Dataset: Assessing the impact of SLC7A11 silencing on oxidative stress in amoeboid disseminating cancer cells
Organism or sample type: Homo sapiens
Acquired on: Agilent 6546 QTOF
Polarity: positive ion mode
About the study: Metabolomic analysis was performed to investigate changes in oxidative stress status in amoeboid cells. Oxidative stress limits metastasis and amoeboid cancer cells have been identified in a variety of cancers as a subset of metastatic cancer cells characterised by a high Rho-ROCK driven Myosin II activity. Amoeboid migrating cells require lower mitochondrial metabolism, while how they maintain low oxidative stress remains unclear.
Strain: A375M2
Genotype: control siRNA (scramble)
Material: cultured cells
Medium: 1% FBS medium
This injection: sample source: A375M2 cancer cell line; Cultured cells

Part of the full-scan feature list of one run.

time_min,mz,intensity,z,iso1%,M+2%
0.55,626.774,8.8e3,-,-,-
0.60,398.873,1.4e4,-,-,-
0.60,780.753,1.4e4,-,-,-
0.60,414.840,1.2e4,-,-,-
0.60,466.327,8.1e3,-,-,-
0.62,590.802,1.5e4,-,-,-
0.65,531.405,2.5e4,1,42,12
0.65,766.765,1.4e4,-,-,-
0.65,252.143,9.5e3,-,-,-
0.67,358.882,1.0e4,-,-,-
0.70,956.716,1.1e4,-,-,-
0.70,103.955,7.1e3,-,-,-
0.72,352.934,5.6e4,1,5,-
0.72,581.808,1.4e4,-,-,-
0.72,1094.732,1.3e4,-,-,-
0.74,940.748,1.6e4,1,15,-
0.74,904.781,1.4e4,-,-,-
0.74,574.835,1.4e4,-,-,-
0.74,405.845,1.3e4,-,-,-
0.74,1118.691,9.0e3,-,-,-
0.74,942.728,8.9e3,-,-,-
0.74,880.822,6.9e3,-,-,-
0.75,376.892,5.7e4,1,4,4
0.75,552.855,4.7e4,-,-,-
0.75,750.796,1.1e4,-,-,-
0.75,926.759,9.1e3,-,-,-
0.77,126.054,1.9e4,-,-,-
0.77,918.769,1.6e4,-,-,-
0.77,1080.744,1.6e4,-,-,-
0.77,1116.710,1.3e4,1,20,15
0.77,1132.678,7.9e3,1,25,-
0.79,176.970,3.4e5,1,2,-
0.79,158.960,3.2e5,-,-,-
0.79,566.843,9.8e4,-,-,-
0.79,550.873,3.0e4,-,-,-
0.79,742.806,2.8e4,1,9,8
0.79,372.870,2.6e4,-,-,-
0.79,704.859,7.1e3,-,-,-
0.80,728.818,1.8e4,1,9,-
0.80,1292.673,9.0e3,-,-,-
0.82,374.915,4.6e4,-,-,-
0.82,158.968,2.9e4,-,-,-
0.82,214.927,1.4e4,-,-,-
0.82,198.962,1.3e4,-,-,-
0.82,1078.764,1.2e4,-,-,-
0.82,1100.744,9.2e3,-,-,-
0.82,750.810,7.5e3,-,-,-
0.84,726.838,1.8e4,1,13,-
0.84,926.762,7.5e3,-,-,-
0.85,528.897,1.0e4,-,-,-
0.85,356.892,9.3e3,1,22,-
0.87,198.952,1.3e5,-,-,-
0.87,902.801,1.2e4,-,-,-
0.87,196.916,1.2e4,-,-,-
0.89,390.880,1.7e5,1,4,-
0.89,140.949,4.4e4,-,-,-
0.89,1102.722,8.1e3,-,-,-
0.90,374.905,5.4e4,1,18,-
0.95,764.786,2.2e4,-,-,-
0.97,748.820,1.2e4,1,14,-
0.99,924.782,1.1e4,1,19,-
1.00,396.895,2.0e4,-,-,-
1.02,572.858,1.6e4,-,-,-
1.02,181.930,6.9e3,-,-,-
1.05,946.765,7.9e3,1,20,-
1.09,922.005,5.9e4,1,22,-
1.09,374.915,3.7e4,-,-,-
1.09,574.835,1.0e4,-,-,-
1.10,392.883,8.2e3,-,-,-
1.12,962.730,9.7e3,-,-,-
1.19,1138.691,7.2e3,-,-,-
1.20,770.801,7.3e3,-,-,-
1.22,984.712,7.2e3,-,-,-
1.25,588.824,2.7e4,-,-,-
1.25,394.873,8.5e3,-,-,-
1.27,102.942,1.1e4,-,-,-
1.29,121.050,4.6e4,-,-,-
1.29,786.768,1.2e4,-,-,-
1.30,419.085,7.9e3,-,-,-
1.42,594.839,8.5e3,-,-,-
1.44,220.934,3.6e4,-,-,-
1.50,196.907,1.6e5,-,-,-
1.50,418.877,9.9e3,-,-,-
1.56,136.061,7.2e3,-,-,-
1.57,802.733,8.2e3,-,-,-
1.59,198.917,6.9e3,-,-,-
1.64,610.806,1.5e4,-,-,-
1.67,201.101,8.8e3,-,-,-
1.67,394.850,8.3e3,-,-,-
1.76,412.861,4.2e4,-,-,-
1.81,632.787,8.9e3,-,-,-
1.87,196.916,1.7e4,-,-,-
1.92,764.785,8.3e3,-,-,-
1.97,200.928,1.1e4,-,-,-
2.07,230.889,1.3e4,-,-,-
2.14,218.939,2.6e4,-,-,-
2.14,100.963,6.9e3,-,-,-
2.16,396.897,1.1e4,-,-,-
2.17,428.827,4.0e4,1,7,-
2.19,642.738,7.1e3,-,-,-
2.22,252.865,7.4e3,-,-,-
2.27,212.879,9.6e3,-,-,-
2.27,414.850,7.4e3,-,-,-
2.31,109.943,1.3e4,-,-,-
2.31,626.770,1.0e4,-,-,-
2.32,214.927,2.2e4,-,-,-
2.37,406.852,1.0e4,-,-,-
2.37,278.906,9.6e3,-,-,-
2.41,117.931,1.6e4,-,-,-
2.41,450.810,1.1e4,-,-,-
2.42,444.799,7.9e3,-,-,-
2.44,218.889,1.2e4,-,-,-
2.44,376.903,8.7e3,-,-,-
2.46,396.896,8.3e3,-,-,-
2.54,302.891,1.1e4,-,-,-
2.57,434.843,1.9e4,-,-,-
2.57,626.775,8.9e3,-,-,-
2.64,314.878,8.5e3,-,-,-
2.67,202.924,1.8e4,-,-,-
2.69,376.902,7.7e3,-,-,-
2.71,214.927,2.0e4,-,-,-
2.74,239.966,1.5e4,-,-,-
2.74,224.885,7.2e3,-,-,-
2.76,959.976,7.9e3,-,-,-
2.76,197.923,7.0e3,-,-,-
2.77,180.929,3.2e4,-,-,-
2.77,282.892,7.9e3,-,-,-
2.81,126.936,1.2e4,-,-,-
2.81,118.946,9.2e3,-,-,-
2.82,110.008,7.0e3,-,-,-
2.84,352.338,7.4e3,-,-,-
2.86,233.890,7.8e3,-,-,-
2.89,246.934,1.6e4,-,-,-
2.91,298.869,1.8e4,-,-,-
2.92,236.899,4.6e4,-,-,-
2.92,456.826,1.3e4,-,-,-
2.94,326.868,1.7e4,-,-,-
2.94,304.886,1.4e4,-,-,-
2.94,258.881,1.3e4,-,-,-
2.96,348.851,1.3e4,-,-,-
2.96,620.797,1.0e4,-,-,-
2.96,203.222,1.0e4,-,-,-
2.96,126.127,9.6e3,-,-,-
2.96,280.863,8.8e3,-,-,-
2.97,286.880,4.4e4,-,-,-
2.97,354.867,2.9e4,-,-,-
2.97,422.854,2.3e4,-,-,-
2.97,288.921,2.0e4,-,-,-
2.97,186.911,1.3e4,-,-,-
2.97,332.884,1.2e4,-,-,-
2.97,688.787,8.6e3,-,-,-
2.99,226.951,1.2e5,1,4,-
2.99,430.912,4.5e4,-,-,-
2.99,702.860,3.5e4,-,-,-
2.99,770.847,3.4e4,1,14,-
2.99,362.925,3.0e4,-,-,-
2.99,498.899,3.0e4,-,-,-
2.99,838.834,2.8e4,1,26,-
2.99,566.886,2.8e4,-,-,-
2.99,634.874,2.8e4,-,-,-
2.99,242.924,2.7e4,-,-,-
2.99,490.841,2.4e4,-,-,-
2.99,906.821,2.0e4,-,-,-
2.99,694.802,1.9e4,1,12,-
2.99,762.789,1.9e4,-,-,-
2.99,974.810,1.8e4,-,-,-
2.99,558.828,1.7e4,-,-,-
2.99,626.815,1.6e4,-,-,-
2.99,830.776,1.5e4,1,21,-
2.99,898.764,1.2e4,-,-,-
2.99,1042.796,1.2e4,-,-,-
2.99,786.821,1.1e4,-,-,-
2.99,966.751,9.2e3,1,32,-
2.99,718.834,7.9e3,-,-,-
2.99,424.895,7.8e3,-,-,-
2.99,378.899,7.7e3,-,-,-
2.99,294.938,7.3e3,-,-,-
2.99,1034.736,7.1e3,-,-,-
2.99,756.774,6.8e3,-,-,-
3.01,280.871,9.6e3,-,-,-
3.01,446.886,8.5e3,-,-,-
3.01,854.808,7.2e3,-,-,-
3.01,106.950,7.0e3,-,-,-
3.02,264.898,4.9e4,-,-,-
3.02,129.138,2.5e4,-,-,-
3.02,112.112,1.5e4,-,-,-
3.02,552.811,9.9e3,-,-,-
3.02,162.950,9.6e3,-,-,-
3.02,271.212,7.7e3,-,-,-
3.02,302.854,7.6e3,-,-,-
3.04,242.916,3.1e4,-,-,-
3.04,224.906,1.6e4,-,-,-
3.04,484.824,1.5e4,-,-,-
3.04,416.837,8.8e3,-,-,-
3.06,258.881,1.5e4,-,-,-
3.06,326.868,1.3e4,-,-,-
3.06,462.842,1.2e4,-,-,-
3.06,478.807,9.1e3,-,-,-
3.06,440.860,8.5e3,-,-,-
3.07,236.899,5.0e4,-,-,-
3.07,959.962,2.0e4,1,23,11
3.07,202.924,1.8e4,-,-,-
3.07,434.844,1.7e4,-,-,-
3.07,456.826,1.3e4,-,-,-
3.07,218.889,1.2e4,-,-,-
3.07,298.869,1.2e4,-,-,-
3.07,450.809,8.9e3,-,-,-
3.07,302.891,7.1e3,-,-,-
3.09,214.917,1.3e5,-,-,-
3.09,196.907,8.7e4,-,-,-
3.09,116.941,1.9e4,-,-,-
3.09,428.828,1.8e4,-,-,-
3.09,198.940,1.4e4,-,-,-
3.09,180.930,1.2e4,1,13,24
3.09,230.890,8.8e3,-,-,-
3.09,414.840,8.0e3,-,-,-
3.09,398.873,8.0e3,-,-,-
3.11,390.881,4.4e4,-,-,-
3.11,102.943,2.3e4,1,10,15
3.11,102.925,2.2e4,-,-,-
3.11,412.862,2.1e4,-,-,-
3.11,120.953,1.5e4,1,17,-
3.11,350.841,1.5e4,-,-,-
3.11,374.903,1.1e4,1,27,-
3.11,394.980,9.7e3,-,-,-
3.11,278.906,9.1e3,-,-,-
3.11,418.876,8.5e3,-,-,-
3.11,356.857,8.3e3,-,-,-
3.11,588.824,8.2e3,-,-,-
3.11,566.843,7.8e3,-,-,-
3.12,118.920,1.6e5,-,-,-
3.12,136.931,1.0e5,-,-,-
3.12,312.894,5.6e4,-,-,-
3.12,220.934,4.8e4,-,-,-
3.12,198.952,4.6e4,-,-,-
3.12,203.052,3.5e4,1,9,-
3.12,234.907,3.1e4,-,-,-
3.12,334.875,2.2e4,-,-,-
3.12,296.916,2.0e4,-,-,-
3.12,396.895,1.5e4,-,-,-
3.12,410.871,1.2e4,-,-,-
3.12,488.857,1.0e4,-,-,-
3.12,298.905,8.7e3,-,-,-
3.12,510.839,8.6e3,-,-,-
3.12,316.994,8.2e3,-,-,-
3.12,142.947,7.9e3,-,-,-
3.14,184.073,1.3e5,1,7,1
3.14,176.971,1.3e5,-,-,-
3.14,121.050,3.3e4,1,9,7
3.14,146.972,1.7e4,-,-,-
3.14,104.950,1.1e4,-,-,-
3.14,148.970,8.7e3,-,-,-
3.16,922.006,3.9e4,1,28,4
3.17,130.049,3.7e4,-,-,-
3.17,147.076,9.1e3,-,-,-
3.19,126.054,1.9e4,1,12,-
3.19,352.338,1.4e4,1,35,7
3.21,104.106,7.6e4,1,7,-
3.21,124.999,2.6e4,-,-,-
3.22,258.109,3.1e5,1,10,2
3.22,158.960,1.9e5,-,-,-
3.22,140.950,2.5e4,-,-,-
3.22,176.979,1.2e4,-,-,-
3.22,166.062,1.1e4,-,-,-
3.26,220.934,3.3e4,-,-,-
3.26,418.877,9.8e3,-,-,-
3.27,102.054,1.2e4,-,-,-
3.27,148.060,1.0e4,-,-,-
3.27,374.915,9.0e3,-,-,-
3.27,102.943,8.1e3,-,-,-
3.31,203.052,8.2e3,-,-,-
3.32,137.070,4.1e4,1,9,-
3.32,118.086,1.2e4,-,-,-
3.32,396.886,8.7e3,-,-,-
3.34,162.112,2.5e4,-,-,-
3.34,214.927,2.1e4,-,-,-
3.37,414.840,1.2e4,-,-,-
3.41,180.929,2.6e4,-,-,-
3.42,302.891,1.1e4,-,-,-
3.44,218.939,2.0e4,-,-,-
3.46,212.879,7.8e3,-,-,-
3.49,398.874,9.2e3,-,-,-
3.51,959.962,1.3e4,-,-,-
3.52,116.941,3.5e4,-,-,-
3.54,132.076,7.5e4,1,5,-
3.67,648.753,8.7e3,-,-,-
3.69,278.906,8.5e3,-,-,-
3.74,224.885,8.4e3,-,-,-
3.77,230.890,1.2e4,-,-,-
3.82,428.828,4.0e4,-,-,-
3.82,214.927,2.2e4,-,-,-
3.82,376.893,1.6e4,-,-,-
3.84,196.907,1.4e5,-,-,-
3.84,434.844,2.0e4,-,-,-
3.84,246.934,1.8e4,-,-,-
3.84,604.791,1.3e4,-,-,-
3.86,390.881,8.6e4,1,5,-
3.86,394.851,7.7e3,-,-,-
3.92,200.929,9.2e3,-,-,-
3.96,406.853,7.7e3,-,-,-
3.97,196.916,1.4e4,-,-,-
4.01,102.925,3.9e4,-,-,-
4.02,198.952,5.3e4,-,-,-
4.09,588.823,1.3e4,-,-,-
4.11,396.898,8.6e3,-,-,-
4.12,236.899,5.0e4,-,-,-
4.12,410.817,1.0e4,-,-,-
4.16,412.861,3.7e4,-,-,-
4.27,214.917,2.0e5,-,-,-
4.27,196.916,1.4e4,-,-,-
4.32,118.920,9.4e4,-,-,-
4.32,456.826,1.2e4,-,-,-
4.36,372.870,1.3e4,-,-,-
4.39,396.886,8.8e3,-,-,-
4.41,566.844,2.1e4,-,-,-
4.42,197.923,8.6e3,-,-,-
4.56,376.903,7.5e3,-,-,-
4.59,214.927,2.1e4,-,-,-
4.62,374.916,9.2e3,-,-,-
4.72,136.061,1.9e4,-,-,-
4.72,112.050,1.5e4,-,-,-
4.72,266.110,1.1e4,-,-,-
4.72,271.126,1.0e4,-,-,-
4.72,150.055,9.3e3,-,-,-
4.72,139.050,7.5e3,-,-,-
4.72,252.865,7.4e3,-,-,-
4.72,225.084,7.0e3,-,-,-
4.74,204.122,2.0e4,-,-,-
4.74,269.110,1.4e4,-,-,-
4.74,226.068,1.4e4,-,-,-
4.74,152.070,1.3e4,-,-,-
4.74,102.127,1.1e4,-,-,-
4.74,123.055,9.5e3,-,-,-
4.74,158.153,8.8e3,-,-,-
4.76,202.179,5.5e4,1,19,-
4.76,134.099,8.8e3,-,-,-
4.76,102.091,7.7e3,-,-,-
4.77,116.089,8.0e3,-,-,-
4.77,396.898,7.6e3,-,-,-
4.97,109.942,9.0e3,-,-,-
5.06,396.885,8.4e3,-,-,-
5.14,214.927,1.9e4,-,-,-
5.26,374.904,2.2e4,-,-,-
5.29,202.924,1.7e4,-,-,-
5.36,610.805,1.1e4,-,-,-
5.39,440.860,7.6e3,-,-,-
5.41,176.979,8.7e3,-,-,-
5.44,632.787,1.0e4,-,-,-
5.56,922.006,1.8e4,-,-,-
5.56,648.753,8.2e3,-,-,-
5.59,374.916,9.8e3,-,-,-
5.62,396.894,8.5e3,-,-,-
5.69,242.916,1.2e4,-,-,-
5.79,214.927,2.1e4,-,-,-
5.81,396.897,8.6e3,-,-,-
5.89,396.884,7.1e3,-,-,-
5.97,374.915,9.1e3,-,-,-
6.12,218.910,8.4e3,-,-,-
6.14,214.927,2.1e4,-,-,-
6.16,626.770,1.0e4,-,-,-
6.19,196.916,1.5e4,-,-,-
6.19,218.889,1.1e4,-,-,-
6.24,200.937,7.2e3,-,-,-
6.26,198.940,3.3e4,-,-,-
6.37,110.008,1.1e4,-,-,-
6.42,214.927,2.0e4,-,-,-
6.46,252.143,8.6e3,-,-,-
6.51,197.923,7.0e3,-,-,-
6.59,233.891,8.4e3,-,-,-
6.62,959.962,1.3e4,-,-,-
6.71,508.001,9.1e3,1,23,-
6.74,545.948,1.0e4,-,-,-
6.77,127.072,9.3e3,-,-,-
6.79,266.110,1.2e4,-,-,-
6.79,465.206,1.2e4,-,-,-
6.79,226.068,1.2e4,-,-,-
6.79,271.125,1.0e4,-,-,-
6.79,112.050,9.5e3,-,-,-
6.79,150.054,8.4e3,-,-,-
6.79,228.084,7.4e3,-,-,-
6.79,255.095,7.2e3,-,-,-
6.81,269.110,1.6e4,-,-,-
6.81,102.127,1.4e4,-,-,-
6.81,158.154,1.1e4,-,-,-
6.84,202.179,6.3e4,1,16,-
6.84,102.091,8.6e3,-,-,-
6.86,134.099,1.8e4,-,-,-
6.89,116.089,1.8e4,1,10,-
6.89,136.075,1.3e4,-,-,-
6.89,123.043,7.9e3,-,-,-
6.97,136.061,3.7e4,1,8,-
6.97,268.103,1.2e4,-,-,-
7.06,152.056,8.3e3,-,-,-
7.07,281.123,9.4e3,-,-,-
7.12,194.117,1.4e4,-,-,-
7.12,224.885,7.6e3,-,-,-
7.12,396.886,7.3e3,-,-,-
7.16,450.810,1.3e4,-,-,-
7.21,239.966,1.4e4,-,-,-
7.38,214.927,2.0e4,-,-,-
